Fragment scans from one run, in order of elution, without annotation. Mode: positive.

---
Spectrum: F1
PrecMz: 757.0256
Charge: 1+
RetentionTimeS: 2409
mz: [184.1331, 355.7151, 383.7591, 424.7570, 425.7390, 440.8491, 441.8851, 467.9341, 483.2621, 494.9871, 509.7360, 524.9210, 550.9531, 552.0100]
intensity: [60, 76, 55, 18, 36, 33, 39, 29, 21, 25, 61, 29, 15, 100]

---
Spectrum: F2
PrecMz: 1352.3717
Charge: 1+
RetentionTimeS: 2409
mz: [224.9661, 238.9860, 241.1030, 285.0660, 299.1240, 300.0800, 340.9030, 354.7321, 355.1771, 356.1911, 357.9910, 359.0930, 360.2390, 361.0391]
intensity: [43, 100, 40, 44, 77, 26, 27, 35, 62, 42, 35, 29, 28, 49]

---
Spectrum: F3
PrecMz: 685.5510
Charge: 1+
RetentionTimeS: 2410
mz: [72.9890, 225.2210, 226.0170, 227.0521, 284.0910, 298.9790, 356.2450, 359.0820, 359.9781, 412.3560, 430.0401, 570.5060, 570.8800, 667.4971]
intensity: [5, 11, 5, 7, 6, 5, 14, 17, 19, 6, 7, 100, 6, 9]

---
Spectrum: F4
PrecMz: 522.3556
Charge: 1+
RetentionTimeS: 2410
mz: [86.0880, 104.0981, 184.0031, 191.0520, 209.2211, 504.4070]
intensity: [5, 71, 100, 4, 5, 17]

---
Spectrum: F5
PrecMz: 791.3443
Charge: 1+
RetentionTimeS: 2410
mz: [86.1120, 121.1200, 184.0331, 314.3631, 315.2780, 521.5071, 547.5640, 551.5610, 733.6920, 775.1650, 775.6730]
intensity: [8, 5, 100, 35, 47, 11, 7, 5, 4, 11, 10]

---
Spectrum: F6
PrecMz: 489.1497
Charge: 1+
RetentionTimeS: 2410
mz: [73.0961, 73.9131, 105.0090, 119.1050, 123.0700, 149.0240, 377.2471, 393.1010, 401.1050, 410.8560, 411.2061, 418.8040, 419.1720, 471.2050]
intensity: [20, 13, 100, 22, 70, 13, 16, 11, 51, 23, 32, 38, 27, 23]

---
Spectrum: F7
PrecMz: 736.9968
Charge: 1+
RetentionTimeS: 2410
mz: [356.7511, 384.7230, 400.6631, 468.7230, 510.7151, 511.0970, 525.8690, 538.0100, 542.9100, 552.8450, 553.4031, 619.6541, 658.8961, 659.4630]
intensity: [18, 21, 24, 20, 26, 41, 45, 23, 15, 34, 19, 21, 100, 15]

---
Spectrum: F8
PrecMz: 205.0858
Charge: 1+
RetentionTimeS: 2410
mz: [88.0350, 121.1020, 122.0380, 124.1391, 125.1430, 133.0600, 148.9030, 150.0201, 160.0670, 163.9340, 165.0251, 177.8170, 188.0310, 191.0480]
intensity: [25, 23, 43, 57, 22, 32, 62, 100, 31, 35, 27, 59, 31, 19]

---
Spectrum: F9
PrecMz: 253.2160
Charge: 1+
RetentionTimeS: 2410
mz: [56.8910, 68.9930, 81.1160, 95.0480, 96.9960, 98.9550, 109.0340, 123.1430, 137.1050, 141.0670, 179.0280, 197.0020, 225.1910, 228.8641]
intensity: [97, 36, 34, 50, 37, 84, 58, 40, 39, 73, 53, 100, 31, 33]

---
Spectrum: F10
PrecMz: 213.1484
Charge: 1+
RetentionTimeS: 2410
mz: [54.9860, 57.0080, 66.9220, 69.0530, 81.0540, 83.0840, 95.0740, 96.9970, 99.0331, 111.1280, 126.0260, 157.1340, 171.0900, 185.1471]
intensity: [71, 67, 27, 100, 27, 25, 30, 37, 83, 39, 35, 45, 28, 26]

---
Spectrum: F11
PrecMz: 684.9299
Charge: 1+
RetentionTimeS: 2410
mz: [72.9670, 224.9130, 239.0940, 299.2250, 300.0930, 340.9871, 354.9930, 356.0330, 359.0020, 359.9300, 428.9101, 430.0260, 518.8860, 552.9400]
intensity: [28, 26, 39, 23, 32, 27, 47, 53, 100, 99, 31, 80, 34, 34]

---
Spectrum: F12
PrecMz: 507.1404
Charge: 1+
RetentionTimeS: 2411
mz: [85.0721, 123.0450, 124.1350, 183.9660, 353.6600, 381.6550, 382.0670, 382.8501, 412.1570, 420.4010, 423.8260, 424.2750, 447.9231, 465.8790]
intensity: [9, 100, 30, 8, 38, 51, 36, 8, 8, 11, 32, 19, 8, 10]

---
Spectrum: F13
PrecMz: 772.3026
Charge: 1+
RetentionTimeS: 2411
mz: [86.1160, 149.0030, 166.9730, 184.0591, 221.0421, 225.1550, 239.1280, 268.3000, 281.0120, 295.0420, 299.0940, 369.0350, 489.9100, 728.3381]
intensity: [6, 8, 5, 100, 18, 19, 29, 12, 5, 11, 16, 6, 9, 5]

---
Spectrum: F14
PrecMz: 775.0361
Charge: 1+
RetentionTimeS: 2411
mz: [314.2610, 315.2650, 383.7210, 399.7930, 425.8560, 467.7420, 482.8091, 509.9370, 513.9450, 525.8430, 541.8691, 577.9250, 604.9901, 715.0211]
intensity: [64, 100, 21, 10, 37, 29, 17, 44, 11, 12, 26, 28, 28, 31]

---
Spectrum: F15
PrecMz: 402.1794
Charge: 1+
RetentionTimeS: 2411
mz: [98.9820, 100.0150, 148.9091, 171.1041, 221.0600, 222.0930, 224.9890, 226.0350, 239.1250, 240.0920, 296.0620, 299.1810, 300.2290, 314.0920]
intensity: [100, 33, 16, 23, 24, 26, 55, 63, 28, 42, 63, 19, 27, 29]

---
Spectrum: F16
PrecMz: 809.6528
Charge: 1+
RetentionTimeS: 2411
mz: [86.0740, 146.9281, 184.0531, 185.0280, 626.6470, 750.6531, 809.6501]
intensity: [5, 6, 100, 14, 20, 10, 9]

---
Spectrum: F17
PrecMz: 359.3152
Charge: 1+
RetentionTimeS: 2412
mz: [99.0090, 100.0751, 270.1840]
intensity: [100, 38, 14]

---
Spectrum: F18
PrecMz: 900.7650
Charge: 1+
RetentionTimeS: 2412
mz: [73.9921, 83.0550, 118.9571, 132.9571, 184.1500, 269.0201, 461.2590, 577.6700, 578.5411, 601.3651, 603.5450, 627.3150, 742.0460, 841.6180]
intensity: [100, 15, 14, 28, 73, 14, 13, 23, 32, 45, 22, 14, 15, 25]

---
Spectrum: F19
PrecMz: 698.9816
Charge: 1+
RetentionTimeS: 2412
mz: [149.0670, 166.9920, 221.1300, 225.0560, 226.0950, 239.0770, 240.0880, 295.1790, 295.9840, 299.0840, 300.0310, 370.0780, 556.8860, 635.1160]
intensity: [32, 34, 57, 59, 37, 100, 44, 28, 29, 49, 33, 30, 23, 37]

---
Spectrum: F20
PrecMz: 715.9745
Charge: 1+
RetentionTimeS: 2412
mz: [356.6950, 384.8630, 399.6801, 426.7841, 441.8720, 468.8660, 483.7420, 511.0730, 514.7551, 542.8591, 564.9360, 578.9301, 591.9501, 606.0291]
intensity: [42, 86, 30, 100, 37, 75, 22, 100, 51, 41, 23, 70, 34, 49]

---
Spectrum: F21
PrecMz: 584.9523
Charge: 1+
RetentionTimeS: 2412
mz: [357.0640, 383.8090, 384.7600, 398.7720, 400.0180, 400.9791, 426.8760, 440.7961, 441.9130, 468.8950, 483.8091, 510.9571, 553.0240]
intensity: [15, 5, 100, 4, 6, 7, 80, 4, 7, 58, 8, 41, 21]

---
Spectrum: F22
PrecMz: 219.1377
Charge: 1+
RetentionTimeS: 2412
mz: [44.9530, 54.9920, 82.9280, 100.0370, 101.0151, 102.0880, 111.0390, 112.0110, 129.0070, 130.0851, 155.0340, 156.0870, 173.0470, 174.0370]
intensity: [9, 10, 12, 100, 16, 7, 23, 26, 8, 7, 9, 40, 7, 17]

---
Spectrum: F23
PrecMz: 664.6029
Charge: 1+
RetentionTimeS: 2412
mz: [367.3640, 439.1820, 440.2740, 456.7860, 471.6891, 495.3400, 496.3420, 498.8810, 513.8500, 540.9210, 551.3990, 552.4220, 608.3961, 622.8580]
intensity: [16, 12, 16, 20, 11, 42, 100, 24, 26, 43, 17, 88, 51, 24]

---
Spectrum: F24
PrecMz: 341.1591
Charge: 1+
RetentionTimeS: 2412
mz: [54.9630, 56.9981, 71.0551, 72.9981, 81.0980, 85.0450, 91.0141, 95.0600, 99.0350, 285.3020, 324.9641]
intensity: [14, 13, 7, 74, 9, 6, 72, 4, 100, 4, 20]

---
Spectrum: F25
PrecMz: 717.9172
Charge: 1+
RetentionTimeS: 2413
mz: [184.0710, 386.8090, 401.6810, 428.8330, 443.9120, 470.8400, 512.8800, 516.7841, 523.8220, 565.8851, 566.9180, 580.8930, 593.9050, 607.9180]
intensity: [37, 91, 32, 75, 38, 92, 100, 48, 41, 35, 37, 42, 30, 61]

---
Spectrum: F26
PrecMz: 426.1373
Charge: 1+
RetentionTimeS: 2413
mz: [70.9990, 85.1140, 101.0321, 202.0571, 228.9250, 231.0200, 270.9680, 288.9810, 348.8401, 349.2610, 354.6630, 355.7931, 383.9140, 408.1861]
intensity: [5, 5, 21, 5, 100, 8, 83, 13, 12, 16, 6, 98, 31, 8]

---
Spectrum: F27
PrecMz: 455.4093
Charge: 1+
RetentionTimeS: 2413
mz: [71.0110, 97.1090, 129.0410, 149.1651, 166.9950, 184.0760, 213.1310, 231.1691, 355.7961, 357.9170, 371.7900, 385.7471, 395.1610, 437.2371]
intensity: [23, 11, 10, 13, 10, 12, 11, 100, 10, 13, 14, 10, 13, 21]

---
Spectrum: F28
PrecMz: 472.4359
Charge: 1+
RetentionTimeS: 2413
mz: [88.0040, 101.9771, 152.1210, 202.1851, 231.1210, 328.1750, 338.0871, 356.6660, 357.1230, 358.4141, 371.6901, 402.8101, 403.2970, 425.9631]
intensity: [42, 32, 17, 18, 69, 15, 24, 100, 20, 49, 21, 31, 23, 16]

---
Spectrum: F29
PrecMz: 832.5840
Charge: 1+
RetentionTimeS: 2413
mz: [86.0490, 146.9791, 183.9951, 225.1221, 355.1160, 534.5030, 536.5920, 560.5200, 574.5301, 576.4641, 576.7911, 649.6520, 650.5360, 774.5801]
intensity: [17, 14, 59, 8, 16, 10, 11, 15, 9, 25, 8, 9, 100, 43]

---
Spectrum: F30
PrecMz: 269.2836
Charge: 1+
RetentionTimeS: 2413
mz: [54.8960, 57.0400, 69.0121, 81.0270, 83.0701, 98.9530]
intensity: [28, 8, 5, 6, 5, 100]

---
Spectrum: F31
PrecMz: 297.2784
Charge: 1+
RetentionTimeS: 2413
mz: [54.9320, 56.9891, 69.0161, 71.0771, 72.9821, 81.0320, 91.0520, 97.0471, 225.0240, 226.0640, 227.0011, 229.0121, 281.1530, 282.9441]
intensity: [31, 37, 17, 11, 21, 20, 15, 16, 30, 16, 100, 14, 12, 19]

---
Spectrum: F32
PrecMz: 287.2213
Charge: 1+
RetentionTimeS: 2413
mz: [54.9660, 56.9550, 81.0410, 95.1270, 99.0310, 111.0710, 117.0060, 118.9830, 133.1481, 149.0850, 160.9541, 177.1861, 213.0970, 269.1210]
intensity: [16, 13, 20, 16, 100, 45, 14, 13, 15, 15, 17, 14, 14, 38]

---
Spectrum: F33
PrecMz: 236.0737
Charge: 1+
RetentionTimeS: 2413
mz: [55.9420, 56.9951, 58.0091, 59.0360, 77.0111, 95.0250, 102.0770, 104.1031, 133.1130, 135.0640, 140.9910, 179.0890, 180.0421, 219.0220]
intensity: [11, 35, 7, 7, 8, 45, 7, 15, 6, 7, 53, 12, 31, 100]

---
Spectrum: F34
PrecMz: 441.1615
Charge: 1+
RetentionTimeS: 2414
mz: [56.9561, 83.0260, 99.0411, 102.1021, 109.0720, 121.1080, 123.0480, 159.0150, 180.9490, 352.0990, 356.8730, 370.6960, 381.2820, 398.6960]
intensity: [6, 5, 100, 7, 4, 4, 5, 16, 5, 30, 25, 17, 19, 7]

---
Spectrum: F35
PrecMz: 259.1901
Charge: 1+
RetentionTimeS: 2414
mz: [57.0310, 83.1090, 101.0730, 109.1170, 111.1070, 122.9340, 129.0270, 135.1310, 143.0490, 149.0990, 175.0870, 203.0100, 217.1190, 241.1380]
intensity: [68, 53, 87, 46, 61, 100, 70, 47, 42, 44, 46, 43, 71, 79]

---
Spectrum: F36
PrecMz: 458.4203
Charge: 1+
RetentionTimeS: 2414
mz: [87.9390, 102.1380, 123.1210, 127.0490, 153.0160, 180.9991, 184.9980, 198.9660, 202.9820, 308.2380, 356.7170, 405.3811, 416.0070, 427.2941]
intensity: [16, 19, 9, 100, 34, 57, 19, 24, 25, 56, 13, 9, 9, 10]

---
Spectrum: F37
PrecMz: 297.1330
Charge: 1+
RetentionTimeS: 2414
mz: [55.0240, 56.9900, 69.0491, 71.0790, 73.0120, 83.0451, 91.0311, 94.9781, 224.9850, 226.0560, 227.0820, 229.1520, 280.9901, 283.0270]
intensity: [18, 45, 20, 18, 26, 17, 30, 15, 36, 22, 100, 19, 17, 22]

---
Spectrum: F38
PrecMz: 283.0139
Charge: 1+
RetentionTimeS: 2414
mz: [54.9361, 88.1040, 142.0381]
intensity: [11, 38, 100]

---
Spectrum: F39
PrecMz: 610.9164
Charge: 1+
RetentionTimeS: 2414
mz: [239.0071, 240.0601, 285.0301, 299.0740, 300.0771, 355.1000, 356.1370, 384.7330, 426.6850, 427.1230, 468.8700, 483.7520, 510.9320, 557.2971]
intensity: [22, 9, 15, 20, 10, 46, 100, 16, 17, 8, 13, 13, 14, 9]

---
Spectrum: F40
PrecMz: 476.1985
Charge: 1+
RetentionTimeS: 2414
mz: [88.0010, 142.1070, 149.0190, 167.0220, 223.1240, 226.0340, 226.9100, 240.1050, 241.9971, 284.8390, 300.0550, 301.1610, 302.1910, 372.2380]
intensity: [40, 100, 27, 18, 32, 19, 19, 32, 43, 21, 50, 39, 22, 38]

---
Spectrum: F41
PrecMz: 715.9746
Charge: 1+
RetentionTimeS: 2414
mz: [357.8160, 384.7980, 385.7671, 399.7310, 426.6891, 427.7350, 442.9281, 469.8500, 484.8070, 510.9080, 511.8690, 515.8290, 543.9960, 579.9371]
intensity: [40, 40, 48, 37, 37, 82, 35, 70, 40, 34, 100, 49, 34, 69]

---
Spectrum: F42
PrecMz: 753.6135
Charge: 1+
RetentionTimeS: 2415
mz: [184.0551, 185.0910, 186.1190, 570.5781]
intensity: [100, 28, 14, 6]

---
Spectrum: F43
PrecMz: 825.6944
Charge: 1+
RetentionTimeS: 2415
mz: [149.1371, 184.0760, 305.9330, 521.5651, 543.5081, 549.4661, 550.4850, 571.5370, 575.5101, 597.4030, 597.8060, 603.5970, 642.6370, 766.7390]
intensity: [8, 100, 10, 29, 52, 33, 7, 24, 17, 19, 10, 22, 10, 17]

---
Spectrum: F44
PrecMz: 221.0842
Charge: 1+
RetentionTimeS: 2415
mz: [57.0690, 73.0431, 75.0360, 91.0960, 93.0120, 95.0980, 121.0440, 149.0551, 177.1230, 209.0181]
intensity: [6, 16, 9, 13, 9, 5, 5, 100, 5, 7]

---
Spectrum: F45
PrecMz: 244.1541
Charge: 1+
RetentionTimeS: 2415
mz: [54.9411, 57.0030, 72.9380, 83.1151, 85.0031, 112.1120, 129.8820, 159.9760, 170.1620, 180.0911, 183.9940, 188.1280, 216.1241, 226.2440]
intensity: [83, 4, 27, 100, 4, 10, 5, 20, 4, 5, 5, 8, 10, 8]

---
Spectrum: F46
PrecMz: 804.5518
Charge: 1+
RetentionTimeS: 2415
mz: [86.0410, 147.0010, 184.0720, 313.2310, 495.3150, 522.6240, 551.3380, 599.6270, 621.5270, 745.5211]
intensity: [19, 25, 20, 9, 7, 5, 8, 10, 100, 40]

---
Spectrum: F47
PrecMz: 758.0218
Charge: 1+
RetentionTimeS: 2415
mz: [184.0410, 298.9650, 355.1210, 384.7710, 552.9360]
intensity: [100, 15, 5, 9, 12]

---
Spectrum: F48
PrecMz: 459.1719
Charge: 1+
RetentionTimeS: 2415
mz: [148.9661, 150.0430, 158.9590, 166.9480, 221.1901, 222.1100, 225.0930, 226.0290, 238.9630, 240.0680, 298.8170, 299.2010, 299.9910, 383.3800]
intensity: [50, 38, 96, 68, 35, 37, 98, 86, 55, 52, 32, 36, 48, 100]

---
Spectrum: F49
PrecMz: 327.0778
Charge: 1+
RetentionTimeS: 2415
mz: [56.9110, 69.0530, 71.0410, 91.0670, 98.9251, 153.1441, 220.9870, 225.0150, 234.1130, 239.1010, 265.2071, 286.1190]
intensity: [8, 8, 7, 7, 29, 4, 78, 43, 5, 100, 5, 4]

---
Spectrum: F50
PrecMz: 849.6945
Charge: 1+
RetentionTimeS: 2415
mz: [73.9671, 184.0760, 185.1881, 385.3531, 502.4451, 547.5180, 569.4150, 575.5510, 577.5070, 595.4221, 597.4051, 597.8040, 783.4940, 792.6680]
intensity: [35, 100, 9, 10, 10, 18, 63, 37, 8, 12, 81, 17, 8, 17]

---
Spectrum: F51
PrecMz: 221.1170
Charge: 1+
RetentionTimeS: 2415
mz: [56.9940, 72.9611, 74.0201, 87.0780, 90.9980, 92.0270, 94.9570, 96.0620, 136.9930, 138.0610, 161.9851, 164.9960, 165.8970, 180.0560]
intensity: [8, 76, 35, 10, 100, 50, 8, 7, 6, 8, 9, 6, 10, 15]

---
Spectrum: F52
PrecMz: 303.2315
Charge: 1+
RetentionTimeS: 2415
mz: [56.9250, 81.0150, 93.1070, 98.9981, 100.0290, 109.0820, 120.9840, 123.1580, 135.1020, 149.1060, 163.0940, 243.0511, 257.1950, 285.0870]
intensity: [51, 41, 50, 100, 67, 45, 45, 55, 89, 42, 48, 48, 50, 47]

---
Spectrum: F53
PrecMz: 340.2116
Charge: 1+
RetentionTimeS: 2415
mz: [56.9661, 68.9980, 83.0320, 97.1350, 111.0860, 164.9710, 182.0591, 193.1040, 210.0620, 213.1730, 221.1610, 249.1770, 276.8791, 305.3090]
intensity: [92, 34, 60, 39, 43, 58, 43, 51, 61, 35, 41, 100, 39, 36]

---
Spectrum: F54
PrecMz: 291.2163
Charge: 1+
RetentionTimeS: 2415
mz: [56.9470, 59.0050, 80.9731, 89.1121, 105.0340, 109.0020, 121.0161, 160.9901, 163.1440, 197.0260, 213.1120, 249.1520, 255.1531, 273.2160]
intensity: [28, 12, 15, 18, 29, 17, 100, 13, 16, 33, 15, 13, 14, 13]

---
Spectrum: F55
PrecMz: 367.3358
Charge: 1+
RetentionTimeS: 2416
mz: [56.9851, 58.9630, 69.0690, 80.9820, 83.0820, 97.0970, 109.0980, 123.1080, 149.0670, 161.1510, 162.9720, 189.1480, 197.0130, 215.1320]
intensity: [13, 11, 8, 10, 8, 7, 10, 6, 7, 7, 6, 7, 100, 8]

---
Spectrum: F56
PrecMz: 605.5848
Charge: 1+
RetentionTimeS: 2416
mz: [68.9850, 81.1030, 83.0590, 94.9701, 97.1301, 109.0881, 264.1110, 265.3290, 272.2411, 299.2960, 346.3170, 570.1741, 570.5931, 571.2170]
intensity: [8, 13, 8, 10, 10, 7, 16, 10, 9, 88, 100, 8, 66, 8]

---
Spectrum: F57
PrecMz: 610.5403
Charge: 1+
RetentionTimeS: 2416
mz: [73.0520, 91.0850, 239.1570, 284.8580, 285.2400, 298.9481, 311.3011, 313.1910, 337.3541, 339.2801, 346.2560, 355.0500, 468.9360, 575.5491]
intensity: [7, 7, 32, 9, 10, 19, 6, 15, 6, 15, 7, 100, 6, 13]

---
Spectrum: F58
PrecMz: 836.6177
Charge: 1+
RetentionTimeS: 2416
mz: [86.0330, 183.9931, 185.0440, 632.7300, 654.6680, 778.7170]
intensity: [6, 100, 20, 4, 33, 23]

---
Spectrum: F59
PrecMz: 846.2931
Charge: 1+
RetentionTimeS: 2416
mz: [97.0960, 121.1581, 135.1320, 221.0910, 225.0150, 238.9770, 286.2791, 295.0171, 299.0930, 547.4401, 547.7980, 549.6071, 575.4980, 575.9971]
intensity: [6, 8, 6, 16, 16, 22, 7, 10, 14, 61, 6, 7, 100, 8]

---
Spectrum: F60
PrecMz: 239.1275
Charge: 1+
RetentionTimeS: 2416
mz: [44.9140, 56.9200, 69.0870, 73.0070, 81.0070, 89.0110, 91.0031, 95.0950, 104.9881, 109.1250, 123.0611, 133.0690, 137.0511, 221.0420]
intensity: [48, 52, 20, 30, 19, 27, 69, 31, 25, 18, 26, 18, 17, 100]

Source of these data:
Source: Homo sapiens
MS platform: Orbitrap Eclipse
Sample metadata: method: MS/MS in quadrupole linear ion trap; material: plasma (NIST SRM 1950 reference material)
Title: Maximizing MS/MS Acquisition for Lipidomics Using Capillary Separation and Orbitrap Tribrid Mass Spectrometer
